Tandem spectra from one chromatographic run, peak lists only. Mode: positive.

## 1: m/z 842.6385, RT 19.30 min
picco 146.982: 444
picco 184.074: 485
picco 513.241: 44
picco 637.522: 202
picco 659.503: 1000
picco 783.497: 122

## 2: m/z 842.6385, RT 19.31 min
picco 659.616: 118
picco 783.604: 1000
picco 784.701: 161

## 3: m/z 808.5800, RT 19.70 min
picco 184.079: 879
picco 624.607: 159
picco 625.609: 45
picco 747.800: 119
picco 748.622: 1000
picco 749.598: 304

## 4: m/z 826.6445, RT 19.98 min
picco 184.090: 138
picco 402.306: 43
picco 462.365: 143
picco 464.560: 138
picco 490.458: 65
picco 520.352: 62
picco 528.631: 47
picco 560.507: 48
picco 609.441: 44
picco 641.700: 288
picco 643.402: 85
picco 681.607: 52
picco 685.596: 62
picco 687.647: 51
picco 731.690: 47
picco 745.781: 75
picco 764.764: 56
picco 766.204: 82
picco 767.653: 829
picco 768.710: 1000
picco 782.312: 46
picco 794.706: 391
picco 795.848: 60
picco 796.595: 101
picco 808.853: 191
picco 809.779: 100

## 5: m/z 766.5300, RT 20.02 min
picco 146.982: 66
picco 184.074: 969
picco 313.275: 41
picco 625.520: 1000
picco 706.488: 114
picco 707.493: 73

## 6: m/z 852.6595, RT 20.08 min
picco 184.201: 54
picco 283.254: 92
picco 311.120: 60
picco 465.336: 78
picco 466.536: 50
picco 490.504: 266
picco 527.197: 43
picco 533.535: 40
picco 551.506: 43
picco 579.584: 78
picco 598.227: 44
picco 653.422: 54
picco 668.604: 57
picco 669.673: 156
picco 711.631: 86
picco 735.763: 60
picco 765.604: 58
picco 792.579: 208
picco 793.624: 929
picco 794.717: 1000
picco 806.707: 96
picco 807.804: 46
picco 816.805: 135
picco 817.751: 150
picco 820.688: 71
picco 832.833: 100
picco 834.073: 80
picco 834.951: 161
picco 835.769: 98
picco 844.316: 46

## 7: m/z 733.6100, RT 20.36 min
picco 184.069: 1000
picco 185.063: 318
picco 186.073: 120
picco 715.692: 156

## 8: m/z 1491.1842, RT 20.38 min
picco 731.649: 506
picco 760.657: 731
picco 774.655: 85
picco 943.717: 1000

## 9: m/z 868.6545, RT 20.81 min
picco 502.432: 248
picco 506.464: 48
picco 584.408: 110
picco 808.703: 355
picco 809.730: 414
picco 810.732: 1000

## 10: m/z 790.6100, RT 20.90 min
picco 184.074: 1000
picco 185.077: 393
picco 186.078: 354
picco 187.082: 71

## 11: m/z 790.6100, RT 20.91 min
picco 184.062: 1000
picco 185.061: 403
picco 186.048: 370
picco 187.085: 96

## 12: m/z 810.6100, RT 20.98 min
picco 184.089: 133
picco 626.646: 154
picco 627.634: 41
picco 749.759: 91
picco 750.683: 1000
picco 751.609: 264

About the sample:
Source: Homo sapiens
Acquired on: LTQ Velos ETD
Preparation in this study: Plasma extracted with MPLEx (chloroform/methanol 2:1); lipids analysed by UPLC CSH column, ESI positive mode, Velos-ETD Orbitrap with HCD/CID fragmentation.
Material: blood plasma
Method: LC-MS/MS lipidomics, positive mode
Data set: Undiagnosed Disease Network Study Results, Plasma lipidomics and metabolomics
